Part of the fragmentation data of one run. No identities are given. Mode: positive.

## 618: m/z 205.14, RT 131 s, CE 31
      m/z Abundance
-------------------
   188.09     10000

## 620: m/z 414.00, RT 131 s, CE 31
      m/z Abundance
-------------------
   210.10     10000
   205.11      9058
   188.11      3271
   192.18      1787
   193.18       706
   191.16       470
   146.10       335

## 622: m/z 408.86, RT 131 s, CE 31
      m/z Abundance
-------------------
   205.21     10000
   188.10      2382

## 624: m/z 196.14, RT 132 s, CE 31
      m/z Abundance
-------------------
   154.11     10000
   137.07      4683
   179.19       637

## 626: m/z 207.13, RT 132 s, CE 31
      m/z Abundance
-------------------
   189.05     10000
   190.08      1464

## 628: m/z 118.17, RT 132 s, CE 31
      m/z Abundance
-------------------
    72.13     10000

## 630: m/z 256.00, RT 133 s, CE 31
      m/z Abundance
-------------------
   239.11     10000

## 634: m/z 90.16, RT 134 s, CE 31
      m/z Abundance
-------------------
    72.04     10000
    61.98      6973
    61.35      3459
    60.44       755
    90.11       404

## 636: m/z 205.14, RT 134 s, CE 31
      m/z Abundance
-------------------
   188.10     10000

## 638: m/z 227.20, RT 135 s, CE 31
      m/z Abundance
-------------------
   209.20     10000
   100.18       593

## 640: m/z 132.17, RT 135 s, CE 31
      m/z Abundance
-------------------
    86.14     10000

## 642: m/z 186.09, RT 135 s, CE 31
      m/z Abundance
-------------------
   167.10     10000
   169.06      7417
   110.12      5200
   168.25      4226
   170.08      2812
   157.14      2057
   140.13      1633
   123.23      1519
   139.14      1478
   151.12      1060

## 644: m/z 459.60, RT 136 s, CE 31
      m/z Abundance
-------------------
   450.58     10000
   443.28      5312
   156.14      5010
   446.08      4932
   368.25      4866
   427.41      3057
   377.11      1637
   412.24      1577
   446.82       735
   394.32       688

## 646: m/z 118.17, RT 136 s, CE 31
      m/z Abundance
-------------------
    72.12     10000

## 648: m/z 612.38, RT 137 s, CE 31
      m/z Abundance
-------------------
   574.70     10000
   600.43      6943
   569.29      2820
   560.64      1818
   594.32      1807
   555.02      1636
   508.25      1594
   556.64      1553
   526.68      1519
   490.21      1466

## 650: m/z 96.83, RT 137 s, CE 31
      m/z Abundance
-------------------
    79.13     10000
    69.25      7456
    55.14      3318
    68.35      1438
    67.15      1011
    97.15       900

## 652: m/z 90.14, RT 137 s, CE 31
      m/z Abundance
-------------------
    72.13     10000
    62.13      4810
    61.46      4092
    90.15       372
    73.15       313

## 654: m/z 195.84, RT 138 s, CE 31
      m/z Abundance
-------------------
   163.95     10000
   177.08       527
   178.10       452
   154.18       388
   151.13       310

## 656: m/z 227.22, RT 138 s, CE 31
      m/z Abundance
-------------------
   209.15     10000
   100.20       579

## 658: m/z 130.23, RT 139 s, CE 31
      m/z Abundance
-------------------
    74.11     10000
   130.16      4639
    57.11      1715
    75.20       327

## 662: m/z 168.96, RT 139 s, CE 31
      m/z Abundance
-------------------
   151.12     10000
   141.12      3040
   136.98      2722
   123.12      1655
   150.21      1223
   107.10       795
   152.09       720
   140.24       475
   109.18       419

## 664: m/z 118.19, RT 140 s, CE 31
      m/z Abundance
-------------------
    72.13     10000

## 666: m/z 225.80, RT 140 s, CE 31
      m/z Abundance
-------------------
   209.04     10000
   208.03      7612
   207.10      6572
   197.05      5825
   183.04      3994
   169.21      3367
   105.10      2742
   165.01      2729
   181.05      2625
   182.12      2384

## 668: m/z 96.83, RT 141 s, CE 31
      m/z Abundance
-------------------
    69.17     10000
    79.15      9609
    55.21      4065
    67.00       499
    68.07       496
    97.14       435

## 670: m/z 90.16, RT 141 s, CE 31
      m/z Abundance
-------------------
    72.14     10000
    62.06      8213
    61.32      2595
    60.46       629
    90.06       375

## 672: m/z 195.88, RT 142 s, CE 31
      m/z Abundance
-------------------
   163.93     10000
   177.16       511
   178.08       389

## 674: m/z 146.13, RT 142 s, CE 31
      m/z Abundance
-------------------
    85.12     10000
   127.05      9028
   128.11      1780
    99.13      1492
    86.14      1270
   100.14       641
   103.17       465
   129.17       426

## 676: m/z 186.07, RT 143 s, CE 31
      m/z Abundance
-------------------
   167.06     10000
   169.01      7056
   110.03      6504
   168.19      4131
   170.03      2346
   157.14      2115
   139.12      1918
   123.24      1444
   140.11      1122
   111.15       841

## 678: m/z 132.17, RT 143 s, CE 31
      m/z Abundance
-------------------
    86.10     10000

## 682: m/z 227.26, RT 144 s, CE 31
      m/z Abundance
-------------------
   209.19     10000
   100.17       619
   210.24       358

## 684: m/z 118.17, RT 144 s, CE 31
      m/z Abundance
-------------------
    72.10     10000

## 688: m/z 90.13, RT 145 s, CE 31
      m/z Abundance
-------------------
    72.18     10000
    61.97      5410
    61.13      2496
    58.24       568
    89.97       449

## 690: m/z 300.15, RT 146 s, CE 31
      m/z Abundance
-------------------
   283.16     10000

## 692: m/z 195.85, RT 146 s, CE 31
      m/z Abundance
-------------------
   163.90     10000
   178.07       458
   177.10       456
   151.08       353

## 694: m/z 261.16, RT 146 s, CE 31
      m/z Abundance
-------------------
   132.11     10000
    86.14      3035
   244.20      2448
   243.25       711
   198.13       551

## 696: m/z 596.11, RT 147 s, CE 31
      m/z Abundance
-------------------
   501.96     10000
   460.50      9912
   487.99      6172
   525.83      2283
   452.40      2064
   461.23      1235
   502.93      1170
   492.95      1057
   403.69       702
   526.59       665

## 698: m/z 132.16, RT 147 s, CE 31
      m/z Abundance
-------------------
    86.11     10000

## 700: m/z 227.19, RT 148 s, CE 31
      m/z Abundance
-------------------
   209.19     10000
   100.22       648
   210.18       395

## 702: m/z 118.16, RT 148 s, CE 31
      m/z Abundance
-------------------
    72.13     10000

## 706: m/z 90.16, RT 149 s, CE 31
      m/z Abundance
-------------------
    72.04     10000
    62.05      7520
    61.35      2712
    60.64       432
    90.17       357
    73.22       323

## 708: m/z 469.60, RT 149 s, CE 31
      m/z Abundance
-------------------
   448.85     10000
   457.57      3347
   189.04      1122
   402.45       843
   442.90       598
   407.46       569
   446.31       563
   161.24       527
   416.37       478
   286.17       381

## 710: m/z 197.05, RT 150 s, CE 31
      m/z Abundance
-------------------
   179.05     10000
   169.17      1259
   178.25      1107
   163.98       937
   151.14       819
    70.11       311

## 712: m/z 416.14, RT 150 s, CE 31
      m/z Abundance
-------------------
   399.03     10000
   343.11       428

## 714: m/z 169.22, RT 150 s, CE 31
      m/z Abundance
-------------------
   151.11     10000
   152.20       579

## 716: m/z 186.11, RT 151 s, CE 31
      m/z Abundance
-------------------
   169.08     10000
   168.26      2749
   167.13      2267
   170.02      1920
   110.14      1904
   123.20      1301
   140.15       721
   151.20       603
   158.19       587
   126.08       528

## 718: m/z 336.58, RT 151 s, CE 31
      m/z Abundance
-------------------
   295.20     10000
   319.19      3066
   290.05      2808
   318.07      2720
   291.11      2549
   294.27      2198
   278.20      1993
   309.16      1514
   292.02      1512
   293.14      1197

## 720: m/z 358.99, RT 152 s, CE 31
      m/z Abundance
-------------------
   191.16     10000
   190.09      8569
   341.19      7822
   330.18      7578
   342.18      6338
   329.15      5239
   328.07      1848
   359.19      1294
   348.20      1042
   340.03       952

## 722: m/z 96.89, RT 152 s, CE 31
      m/z Abundance
-------------------
    69.17     10000
    79.16      9985
    55.04      2771

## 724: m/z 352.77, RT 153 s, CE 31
      m/z Abundance
-------------------
   311.17     10000
   294.21      4465
   214.07      3140
   335.14      2466
   216.05      2156
   215.07      1483
   202.09      1284
   162.16      1240
   123.24      1018
   333.11       943

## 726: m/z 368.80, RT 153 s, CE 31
      m/z Abundance
-------------------
   185.13     10000
   324.11      2207
   338.21      2180
   281.10      2107
   339.26      2029
   295.09      1678
   341.15      1541
   184.17      1521
   337.27      1085
   325.31      1030

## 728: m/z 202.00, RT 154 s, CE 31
      m/z Abundance
-------------------
   159.06     10000
   184.16      4255
   183.05      2515
   160.17      1843
   185.14      1600
   129.08      1190
   143.20       955
   156.19       825
   155.07       807
   142.25       715

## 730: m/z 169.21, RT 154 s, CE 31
      m/z Abundance
-------------------
   151.12     10000
   150.24      1586

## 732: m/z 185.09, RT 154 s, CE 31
      m/z Abundance
-------------------
   110.08     10000
   167.17      3083
   109.21       605

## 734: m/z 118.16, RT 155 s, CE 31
      m/z Abundance
-------------------
    72.08     10000

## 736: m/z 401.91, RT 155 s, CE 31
      m/z Abundance
-------------------
   385.16     10000
   384.21      9839
   383.34      6230
   358.12      5469
   357.13      4578
   360.30      4531
   283.24      3721
   373.19      3066
   330.19      3057
   374.39      2886

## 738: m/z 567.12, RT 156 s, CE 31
      m/z Abundance
-------------------
   511.55     10000
   515.88      1753
   558.04       776
   177.13       712
   333.14       692
   205.01       623
   549.13       605

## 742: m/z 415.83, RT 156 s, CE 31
      m/z Abundance
-------------------
   399.13     10000
   398.31      8765
   397.27      7822
   356.09      6650
   327.12      2734
   406.73      2505
   405.96      2450
   370.34      2156
   355.48      1986
   402.81      1855

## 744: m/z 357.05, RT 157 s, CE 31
      m/z Abundance
-------------------
   340.11     10000

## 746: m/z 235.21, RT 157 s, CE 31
      m/z Abundance
-------------------
    86.13     10000
    87.12       367

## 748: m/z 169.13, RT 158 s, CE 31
      m/z Abundance
-------------------
   151.16     10000
   150.21      1909

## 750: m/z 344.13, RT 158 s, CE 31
      m/z Abundance
-------------------
   327.19     10000

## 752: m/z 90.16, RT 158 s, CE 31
      m/z Abundance
-------------------
    72.12     10000
    62.18      5845
    61.52      4639
    73.18       685
    60.71       626
    58.20       460
    90.07       329

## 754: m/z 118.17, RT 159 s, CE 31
      m/z Abundance
-------------------
    72.11     10000

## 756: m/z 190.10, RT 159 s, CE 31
      m/z Abundance
-------------------
   171.96     10000
   190.07      2278
   173.06       951
   144.06       756

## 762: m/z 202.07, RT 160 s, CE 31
      m/z Abundance
-------------------
   156.07     10000
   155.10      2952
   184.99       989
   157.07       627
   154.17       534

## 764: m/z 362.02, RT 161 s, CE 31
      m/z Abundance
-------------------
   344.11     10000

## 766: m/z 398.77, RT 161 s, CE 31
      m/z Abundance
-------------------
   352.22     10000
   380.09      6099
   381.09      5410
   245.91      4043
   354.21      2563
   353.26      2214
   244.08      2150
   299.19      2080
   360.41      2067
   263.55      2058

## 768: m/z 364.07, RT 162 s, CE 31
      m/z Abundance
-------------------
   346.12     10000
   345.12      4968

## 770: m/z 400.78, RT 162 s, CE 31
      m/z Abundance
-------------------
   200.05     10000
   201.05      4866
   202.05      4414
   154.18       649
   331.28       452
   156.08       366
   341.33       344

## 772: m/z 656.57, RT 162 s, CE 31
      m/z Abundance
-------------------
   644.86     10000
   595.54      2277
   643.22       864
   591.16       831
   647.48       708
   623.36       604
   563.09       466
   630.43       376
   569.49       312

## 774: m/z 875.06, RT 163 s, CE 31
      m/z Abundance
-------------------
   823.20     10000
   836.47      4062
   863.38      3875
   793.62      3782
   853.24      2891
   663.95      2424
   830.63      2281
   862.73      2218
   720.74      2061
   824.27      1870

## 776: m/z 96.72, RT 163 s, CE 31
      m/z Abundance
-------------------
    79.15     10000
    69.08      7578
    55.17      2318
    67.22       430

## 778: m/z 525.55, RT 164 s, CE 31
      m/z Abundance
-------------------
   483.99     10000
   511.52      9536
   514.73      3320
   245.02      2159
   515.66      2042
   217.10      1387
   476.56      1185
   181.17       636
   427.20       585
   500.13       500

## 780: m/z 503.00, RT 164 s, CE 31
      m/z Abundance
-------------------
   447.47     10000
   451.79      9390
   205.11      2551
   177.12      2375
   333.14      1727
   494.05      1000
   449.27       560
   483.80       490
   206.16       385

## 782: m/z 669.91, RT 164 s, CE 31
      m/z Abundance
-------------------
   596.34     10000
   559.33      3040
   658.18      2219
   595.72      2125
   590.25      2102
   624.34      1918
   601.90      1588
   651.28      1357
   608.67      1289
   656.24      1091

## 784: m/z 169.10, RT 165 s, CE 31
      m/z Abundance
-------------------
   151.11     10000
   150.20      3831
   152.10       320

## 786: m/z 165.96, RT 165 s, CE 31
      m/z Abundance
-------------------
   120.12     10000
   132.97      4802
   149.05      3965
   138.11      3252
   148.29      1372
   137.09      1278
   123.12      1202
   135.02      1015
   133.97      1006
   147.12       651

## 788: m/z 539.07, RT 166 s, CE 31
      m/z Abundance
-------------------
   377.18     10000

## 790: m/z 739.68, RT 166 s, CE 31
      m/z Abundance
-------------------
   644.79     10000
   674.26      7144
   681.76      4568
   669.86      3728
   687.57      2334
   263.10      1969
   235.14      1635
   664.22      1426
   675.19      1095
   698.88      1030

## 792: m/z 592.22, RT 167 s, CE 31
      m/z Abundance
-------------------
   483.91     10000
   511.48      2893
   235.18      2671
   263.05      2031
   512.55      1833
   448.64      1388
   504.00      1159
   434.75       975
   449.31       935
   566.70       921

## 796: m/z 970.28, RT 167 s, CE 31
      m/z Abundance
-------------------
   944.08     10000
   929.64      5239
   940.25      4268
   926.21      3281
   957.71      3071
   947.32      2671
   959.40      1919
   936.74      1609
   943.29      1587
   930.62      1523

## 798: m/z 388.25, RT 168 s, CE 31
      m/z Abundance
-------------------
   371.20     10000

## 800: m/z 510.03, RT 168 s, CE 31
      m/z Abundance
-------------------
   454.44     10000
   458.82      8867
   205.11      2859
   177.10      2644
   333.05      1742
   501.09       717
   449.37       673
   450.20       488
   493.04       460
   495.58       370

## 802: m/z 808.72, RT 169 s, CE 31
      m/z Abundance
-------------------
   786.73     10000
   783.89      4590
   789.67      4438
   774.77      3638
   787.46      3511
   795.19      2979
   797.98      2847
   796.96      2305
   782.11      2238
   772.08      2115

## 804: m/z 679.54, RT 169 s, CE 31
      m/z Abundance
-------------------
   605.29     10000
   605.99      8643
   568.91      4062
   599.57      3079
   611.18      2695
   667.64      1653
   633.56      1490
   562.70      1436
   668.31      1227
   205.07       947

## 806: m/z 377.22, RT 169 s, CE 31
      m/z Abundance
-------------------
   243.12     10000
   359.18      1305
   244.09      1144

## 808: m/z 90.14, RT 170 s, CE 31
      m/z Abundance
-------------------
    72.08     10000
    62.13      6323
    61.32      5996
    59.57       765
    73.10       586
    58.24       431
    57.08       325

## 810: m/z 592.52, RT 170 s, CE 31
      m/z Abundance
-------------------
   559.39     10000
   583.43      3862
   579.18      2598
   531.39      2090
   245.04      1670
   217.19       961
   563.14       864
   484.03       782
   527.01       776
   553.36       712

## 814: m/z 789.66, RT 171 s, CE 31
      m/z Abundance
-------------------
   777.73     10000
   707.87      3704
   708.66      2988
   745.15      2898
   743.69      2778
   691.14      2354
   750.93      2285
   702.29      2205
   725.22      2205
   674.31      1738

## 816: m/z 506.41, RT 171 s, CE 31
      m/z Abundance
-------------------
   450.95     10000
   455.32      8096
   205.02      2632
   177.10      2247
   333.12      1153
   497.66       880
   488.50       462
   492.21       437
   178.09       353
   334.19       339

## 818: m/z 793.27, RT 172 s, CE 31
      m/z Abundance
-------------------
   644.80     10000
   739.87      9097
   755.78      8228
   377.17      3357
   754.94      2986
   736.38      2678
   681.55      2651
   476.13      2524
   687.27      1875
   448.19      1715

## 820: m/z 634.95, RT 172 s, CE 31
      m/z Abundance
-------------------
   483.91     10000
   511.55      4561
   623.24      3777
   476.23      2798
   547.22      2603
   377.15      2491
   595.51      2355
   624.36      2084
   552.66      2059
   567.01      1714

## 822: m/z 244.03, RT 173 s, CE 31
      m/z Abundance
-------------------
   198.00     10000
   226.99       645

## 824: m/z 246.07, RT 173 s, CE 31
      m/z Abundance
-------------------
   200.00     10000
   199.24      1467
   228.95       986
   201.00       823

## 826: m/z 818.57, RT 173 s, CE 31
      m/z Abundance
-------------------
   768.36     10000
   644.72      4395
   793.20      2776
   755.29      2483
   793.84      2126
   756.14      2004
   559.21      1819
   763.64      1669
   645.41      1245
   681.79      1172

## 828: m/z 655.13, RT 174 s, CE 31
      m/z Abundance
-------------------
   644.88     10000
   483.89      1054
   577.21       806
   559.24       627
   630.27       611
   478.14       552
   595.38       539
   566.91       518
   615.19       486
   511.31       476

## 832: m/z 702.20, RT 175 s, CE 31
      m/z Abundance
-------------------
   665.60     10000
   664.70      2922
   666.64      1997
   684.05      1492
   649.62      1271
   518.04       922
   693.17       771
   682.11       714
   600.16       693
   687.16       668

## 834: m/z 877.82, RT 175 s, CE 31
      m/z Abundance
-------------------
   726.27     10000
   693.24      6680
   791.64      6113
   832.62      6045
   726.93      6021
   792.32      5894
   518.05      5630
   665.79      5186
   717.00      4893
   824.82      4424

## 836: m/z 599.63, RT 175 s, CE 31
      m/z Abundance
-------------------
   568.71     10000
   590.45      4849
   538.40      3193
   586.56      2284
   585.88      2100
   245.11      1650
   563.09       909
   534.03       889
   217.08       861
   493.25       754

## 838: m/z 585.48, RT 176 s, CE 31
      m/z Abundance
-------------------
   518.07     10000
   538.23      4014
   545.00      3159
   520.40      2219
   540.51      1998
   345.75      1915
   536.76      1669
   444.12      1626
   466.42      1588
   528.37      1543

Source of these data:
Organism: Rattus norvegicus
Instrument: Thermo Q Exactive Orbitrap
Sample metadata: method: positive mode, reversed phase C18-PFP; material: brain tissue; chromatography: Reversed phase; ACE Excel 2 C18-PFP (100 x 2.1mm, 2um)
Study: Cocaine administration and withdrawal
